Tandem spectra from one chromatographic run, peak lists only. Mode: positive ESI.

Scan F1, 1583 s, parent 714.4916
```
> 309.2796 6
> 310.2827 1
> 714.4894 100
```

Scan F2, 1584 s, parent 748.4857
```
> 709.3811 3
> 714.4891 100
> 714.9911 92
> 715.4927 40
> 715.9943 13
> 716.4952 4
> 745.5954 4
> 746.5987 21
```

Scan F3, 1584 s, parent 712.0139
```
> 69.0701 4
> 81.0698 3
> 83.0854 4
> 93.0701 2
> 95.0860 4
> 265.2532 3
> 271.1519 3
> 309.2794 100
> 310.2828 22
> 393.2102 3
> 709.4681 3
> 709.9723 5
> 710.4716 3
> 712.0122 6
```

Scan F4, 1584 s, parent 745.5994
```
> 714.4892 100
> 714.9912 65
> 715.4926 24
> 715.9894 2
> 745.5950 57
```

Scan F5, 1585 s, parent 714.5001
```
> 309.2794 100
> 310.2834 31
```

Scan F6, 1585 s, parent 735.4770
```
> 309.2792 5
> 701.4808 100
> 701.9839 87
> 702.4848 36
> 702.9844 14
```

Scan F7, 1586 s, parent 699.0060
```
> 283.2638 100
> 284.2665 17
> 309.2793 74
> 310.2851 19
> 420.2153 14
> 634.4092 18
> 699.0040 11
```

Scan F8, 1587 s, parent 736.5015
```
> 309.2798 8
> 701.4818 50
> 701.9836 44
> 702.4849 21
> 702.9843 4
> 736.5019 100
```

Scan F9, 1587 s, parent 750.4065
```
> 191.1418 3
> 219.0933 12
> 299.0260 7
> 331.1456 7
> 471.1502 3
> 709.3811 46
> 710.3853 18
> 711.3801 19
> 712.3801 7
> 714.4897 100
> 714.9911 96
> 715.4928 37
> 715.9938 17
> 716.4940 4
```

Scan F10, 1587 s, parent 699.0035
```
> 283.2632 100
> 284.2672 26
> 309.2796 87
> 310.2847 23
> 420.2175 18
> 634.4095 24
```

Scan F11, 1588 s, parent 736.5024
```
> 309.2795 4
> 310.2830 1
> 701.4809 11
> 701.9831 10
> 702.4866 5
> 702.9880 2
> 736.5029 100
```

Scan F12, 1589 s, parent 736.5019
```
> 309.2792 5
> 310.2829 1
> 701.4825 3
> 701.9833 3
> 702.4829 1
> 736.5016 100
```

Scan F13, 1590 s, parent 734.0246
```
> 309.2791 100
> 310.2827 24
> 701.4794 34
> 701.9822 24
> 702.4870 9
> 734.0226 11
```

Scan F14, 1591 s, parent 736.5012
```
> 309.2791 6
> 310.2819 2
> 701.4783 1
> 736.5013 100
```

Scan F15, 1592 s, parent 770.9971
```
> 420.2145 6
> 634.4081 4
> 702.4700 13
> 703.4747 7
> 736.5008 100
> 737.0025 80
> 737.5042 43
> 738.0067 16
> 738.5079 5
```

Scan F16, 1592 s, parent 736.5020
```
> 309.2788 6
> 310.2828 1
> 736.5013 100
```

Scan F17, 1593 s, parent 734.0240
```
> 69.0701 4
> 79.0535 2
> 81.0692 3
> 95.0855 5
> 109.1007 3
> 271.1512 4
> 309.2789 100
> 310.2824 20
> 311.2852 3
> 349.1844 2
> 734.0232 7
```

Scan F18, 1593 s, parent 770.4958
```
> 420.2146 3
> 634.4051 3
> 702.4699 12
> 703.4737 4
> 736.5012 100
> 737.0029 90
> 737.5040 40
> 738.0068 14
> 738.5097 4
```

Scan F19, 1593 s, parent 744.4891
```
> 226.9510 3
> 265.9616 3
> 309.2787 3
> 714.4878 3
> 744.4894 100
```

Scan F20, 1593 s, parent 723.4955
```
> 283.2642 3
> 309.2779 2
> 723.4935 100
```

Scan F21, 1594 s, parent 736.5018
```
> 309.2793 6
> 310.2828 2
> 736.5015 100
```

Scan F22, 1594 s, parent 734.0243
```
> 69.0700 3
> 81.0690 3
> 83.0851 4
> 95.0854 3
> 265.2541 2
> 271.1520 3
> 309.2792 100
> 310.2827 19
> 311.2858 2
> 393.2103 2
> 734.0258 6
```

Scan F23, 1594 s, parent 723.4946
```
> 283.2638 2
> 309.2783 2
> 721.4947 1
> 723.4932 100
```

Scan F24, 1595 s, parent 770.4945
```
> 420.2134 2
> 634.4066 2
> 702.4710 8
> 703.4729 4
> 736.5013 100
> 737.0032 88
> 737.5040 40
> 738.0064 16
> 738.5063 3
```

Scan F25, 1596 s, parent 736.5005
```
> 309.2787 7
> 310.2820 2
> 736.5012 100
```

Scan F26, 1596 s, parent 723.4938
```
> 283.2622 2
> 309.2791 3
> 723.4932 100
```

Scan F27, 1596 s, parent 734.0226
```
> 67.0539 3
> 69.0697 4
> 81.0697 3
> 83.0854 4
> 95.0856 3
> 97.1014 2
> 265.2527 2
> 271.1528 3
> 287.1465 3
> 309.2788 100
> 310.2825 20
> 393.2087 3
> 732.4823 3
> 734.0253 6
```

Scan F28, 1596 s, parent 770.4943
```
> 420.2165 2
> 702.4726 5
> 703.4763 2
> 736.5026 100
> 737.0045 93
> 737.5065 37
> 738.0076 13
> 738.5084 4
```

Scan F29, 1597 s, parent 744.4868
```
> 309.2791 3
> 714.4897 2
> 744.4895 100
```

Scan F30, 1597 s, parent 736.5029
```
> 309.2794 7
> 310.2825 2
> 736.5023 100
```

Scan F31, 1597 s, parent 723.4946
```
> 283.2642 3
> 284.2663 1
> 309.2794 2
> 310.2822 1
> 721.5168 1
> 723.4937 100
```

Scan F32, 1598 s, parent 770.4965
```
> 420.2152 3
> 702.4709 7
> 703.4742 3
> 736.5008 100
> 737.0026 92
> 737.5046 39
> 738.0056 16
> 738.5090 5
```

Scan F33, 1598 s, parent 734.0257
```
> 69.0700 4
> 81.0697 3
> 83.0856 4
> 93.0699 2
> 95.0852 3
> 271.1523 3
> 287.1465 2
> 309.2792 100
> 310.2827 22
> 311.2847 3
> 731.4861 2
> 731.9813 4
> 732.4843 2
> 734.0229 5
```

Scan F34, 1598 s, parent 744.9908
```
> 714.4886 5
> 744.9903 100
```

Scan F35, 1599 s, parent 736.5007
```
> 309.2794 6
> 310.2821 1
> 736.5021 100
```

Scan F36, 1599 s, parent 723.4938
```
> 283.2639 2
> 309.2787 2
> 723.4938 100
```

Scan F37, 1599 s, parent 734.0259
```
> 69.0699 3
> 83.0856 3
> 95.0852 3
> 97.1012 3
> 271.1503 3
> 309.2790 100
> 310.2828 18
> 315.1791 2
> 731.4821 3
> 731.9839 6
> 732.4844 4
> 734.0247 6
```

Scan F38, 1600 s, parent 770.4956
```
> 420.2155 4
> 634.4086 3
> 702.4709 9
> 703.4744 4
> 736.5017 100
> 737.0037 85
> 737.5055 42
> 738.0048 15
> 738.5095 4
```

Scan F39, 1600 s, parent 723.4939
```
> 283.2632 3
> 284.2668 1
> 309.2789 2
> 310.2818 1
> 723.4940 100
```

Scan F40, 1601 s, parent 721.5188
```
> 283.2632 100
> 284.2662 16
> 309.2794 79
> 310.2820 25
> 721.5198 18
```

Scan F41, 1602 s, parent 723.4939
```
> 283.2638 3
> 309.2794 2
> 723.4940 100
```

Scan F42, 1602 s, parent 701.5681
```
> 90.9765 3
> 226.9526 8
> 634.4078 8
> 701.5687 100
```

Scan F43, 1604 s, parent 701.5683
```
> 90.9771 3
> 226.9513 6
> 420.2159 6
> 634.4080 8
> 635.4112 4
> 701.5684 100
```

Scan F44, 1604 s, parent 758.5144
```
> 309.2786 4
> 723.4930 14
> 723.9942 11
> 724.4955 7
> 724.9969 2
> 758.5140 100
```

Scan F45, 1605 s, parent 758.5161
```
> 309.2779 4
> 723.4935 6
> 723.9964 4
> 724.4985 2
> 758.5156 100
```

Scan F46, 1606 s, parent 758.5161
```
> 309.2796 5
> 310.2823 1
> 723.4972 1
> 723.9984 1
> 756.5423 1
> 758.5155 100
```

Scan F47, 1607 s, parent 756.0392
```
> 309.2793 100
> 310.2817 18
> 756.0363 11
```

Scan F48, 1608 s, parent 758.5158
```
> 309.2793 6
> 310.2821 1
> 758.5153 100
```

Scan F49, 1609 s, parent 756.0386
```
> 67.0544 4
> 69.0703 4
> 83.0851 4
> 95.0856 4
> 309.2789 100
> 310.2820 23
> 353.3037 3
> 393.2103 3
> 756.0386 9
```

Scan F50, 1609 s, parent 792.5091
```
> 758.5152 100
> 759.0180 83
> 759.5183 40
> 760.0215 15
> 760.5210 3
```

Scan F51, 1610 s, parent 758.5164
```
> 309.2796 7
> 310.2834 2
> 758.5161 100
```

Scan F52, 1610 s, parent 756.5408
```
> 69.0696 3
> 81.0697 3
> 83.0852 3
> 95.0860 3
> 109.1011 3
> 271.1518 4
> 287.1469 3
> 309.2796 100
> 310.2822 24
> 311.2859 4
> 393.2101 3
> 507.3663 3
> 743.4898 3
> 756.5406 8
```

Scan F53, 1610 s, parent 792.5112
```
> 758.5154 100
> 759.0178 93
> 759.5178 43
> 760.0212 12
> 760.5238 4
```

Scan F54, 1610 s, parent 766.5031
```
> 309.2783 4
> 420.2152 3
> 702.4722 8
> 736.5043 4
> 766.5027 100
```

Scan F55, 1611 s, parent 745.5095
```
> 309.2799 3
> 745.5079 100
```

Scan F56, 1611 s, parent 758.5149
```
> 309.2797 7
> 310.2828 2
> 758.5162 100
```

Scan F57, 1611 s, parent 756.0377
```
> 69.0697 5
> 81.0696 4
> 83.0852 5
> 97.1008 2
> 265.2505 2
> 271.1513 3
> 309.2794 100
> 310.2830 23
> 311.2859 3
> 349.1831 3
> 353.3054 2
> 393.2088 3
> 753.9959 2
> 756.0378 10
```

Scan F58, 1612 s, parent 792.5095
```
> 758.5149 100
> 759.0167 87
> 759.5178 44
> 760.0204 15
> 760.5220 4
```

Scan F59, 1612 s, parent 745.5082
```
> 283.2636 2
> 309.2799 1
> 745.5075 100
```

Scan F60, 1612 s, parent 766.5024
```
> 309.2802 3
> 702.4714 5
> 736.5018 3
> 766.5029 100
```

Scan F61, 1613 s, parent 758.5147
```
> 309.2793 6
> 310.2828 2
> 758.5153 100
```

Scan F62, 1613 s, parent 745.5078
```
> 283.2638 2
> 309.2789 3
> 745.5080 100
```

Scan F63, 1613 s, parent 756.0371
```
> 67.0540 3
> 69.0700 5
> 81.0696 5
> 83.0854 4
> 95.0858 4
> 265.2530 3
> 271.1518 3
> 309.2789 100
> 310.2825 17
> 311.2864 3
> 393.2086 2
> 753.9939 3
> 754.4969 2
> 756.0377 8
```

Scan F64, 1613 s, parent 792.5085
```
> 758.5151 100
> 759.0163 85
> 759.5184 43
> 760.0187 14
> 760.5217 3
```

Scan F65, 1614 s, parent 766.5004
```
> 309.2793 3
> 420.2141 2
> 702.4720 6
> 766.5020 100
```

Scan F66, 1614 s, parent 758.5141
```
> 271.1529 1
> 309.2791 8
> 310.2829 2
> 756.5381 1
> 758.5151 100
```

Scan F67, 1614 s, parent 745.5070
```
> 283.2635 3
> 284.2669 1
> 309.2797 2
> 745.5069 100
```

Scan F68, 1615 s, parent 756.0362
```
> 67.0537 3
> 69.0697 4
> 81.0697 3
> 83.0854 4
> 95.0855 2
> 97.1014 3
> 271.1516 4
> 309.2791 100
> 310.2822 21
> 311.2864 2
> 753.4946 4
> 753.9968 4
> 754.4930 2
> 756.0355 8
```

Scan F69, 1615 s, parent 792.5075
```
> 758.5145 100
> 759.0162 89
> 759.5182 43
> 760.0192 15
> 760.5204 3
```

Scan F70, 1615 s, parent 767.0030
```
> 420.2149 3
> 634.4077 3
> 702.4680 10
> 736.5001 4
> 767.0021 100
```

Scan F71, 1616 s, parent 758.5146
```
> 309.2791 7
> 310.2831 2
> 758.5152 100
```

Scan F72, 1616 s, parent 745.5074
```
> 283.2633 3
> 309.2789 2
> 745.5071 100
```

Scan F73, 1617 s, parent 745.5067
```
> 283.2638 3
> 309.2787 2
> 743.5272 1
> 745.5068 100
```

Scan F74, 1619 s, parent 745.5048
```
> 283.2625 3
> 309.2793 2
> 745.5077 100
```

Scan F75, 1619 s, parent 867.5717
```
> 746.0085 6
> 867.5729 100
```

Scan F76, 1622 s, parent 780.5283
```
> 129.9873 4
> 265.9616 6
> 309.2774 5
> 745.5064 15
> 746.0082 15
> 746.5101 7
> 780.5272 100
```

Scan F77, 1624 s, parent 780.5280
```
> 129.9884 3
> 265.9629 3
> 309.2809 3
> 745.5069 3
> 746.0128 2
> 780.5286 100
```

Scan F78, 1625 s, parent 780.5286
```
> 265.9627 1
> 309.2793 4
> 310.2817 2
> 780.5286 100
```

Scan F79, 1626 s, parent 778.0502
```
> 265.9630 19
> 309.2790 100
> 310.2840 14
> 778.0505 13
```

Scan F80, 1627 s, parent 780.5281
```
> 226.9513 1
> 265.9637 1
> 309.2797 4
> 310.2827 2
> 778.0513 1
> 780.5278 100
```

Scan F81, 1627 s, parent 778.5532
```
> 265.9626 11
> 309.2793 100
> 310.2827 15
> 778.5520 13
```

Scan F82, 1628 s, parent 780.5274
```
> 265.9621 1
> 309.2792 6
> 310.2824 1
> 778.0526 1
> 778.5498 1
> 780.5275 100
```

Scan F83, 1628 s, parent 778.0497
```
> 69.0697 6
> 309.2788 100
> 310.2822 20
> 778.0504 15
```

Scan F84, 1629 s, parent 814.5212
```
> 780.5277 100
> 781.0298 88
> 781.5318 51
> 782.0313 12
> 782.5356 5
```

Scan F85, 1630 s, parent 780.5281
```
> 265.9621 1
> 309.2794 6
> 310.2828 2
> 778.0543 1
> 778.5544 1
> 780.5287 100
```

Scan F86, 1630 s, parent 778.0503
```
> 81.0700 5
> 83.0857 4
> 309.2790 100
> 310.2832 21
> 778.0477 11
```

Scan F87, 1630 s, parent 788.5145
```
> 309.2796 5
> 788.5162 100
```

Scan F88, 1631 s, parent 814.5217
```
> 780.5278 100
> 781.0290 89
> 781.5320 47
> 782.0326 18
> 782.5334 5
```

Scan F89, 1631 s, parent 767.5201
```
> 226.9506 3
> 309.2787 4
> 420.2157 6
> 634.4103 4
> 702.4727 13
> 767.5212 100
```

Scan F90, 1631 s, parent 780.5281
```
> 309.2791 7
> 310.2822 1
> 778.0482 1
> 778.5538 1
> 780.5283 100
```

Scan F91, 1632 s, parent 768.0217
```
> 226.9520 4
> 309.2780 3
> 420.2149 4
> 634.4103 5
> 702.4717 15
> 703.4769 4
> 768.0224 100
```

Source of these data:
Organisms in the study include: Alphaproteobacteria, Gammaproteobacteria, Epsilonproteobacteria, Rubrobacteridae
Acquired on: maXis
Preparation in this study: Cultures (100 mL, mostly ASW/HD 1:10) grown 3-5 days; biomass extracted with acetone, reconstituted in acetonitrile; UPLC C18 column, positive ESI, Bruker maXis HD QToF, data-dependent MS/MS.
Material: bacterial cells
Extract: acetone extract of biomass
Method: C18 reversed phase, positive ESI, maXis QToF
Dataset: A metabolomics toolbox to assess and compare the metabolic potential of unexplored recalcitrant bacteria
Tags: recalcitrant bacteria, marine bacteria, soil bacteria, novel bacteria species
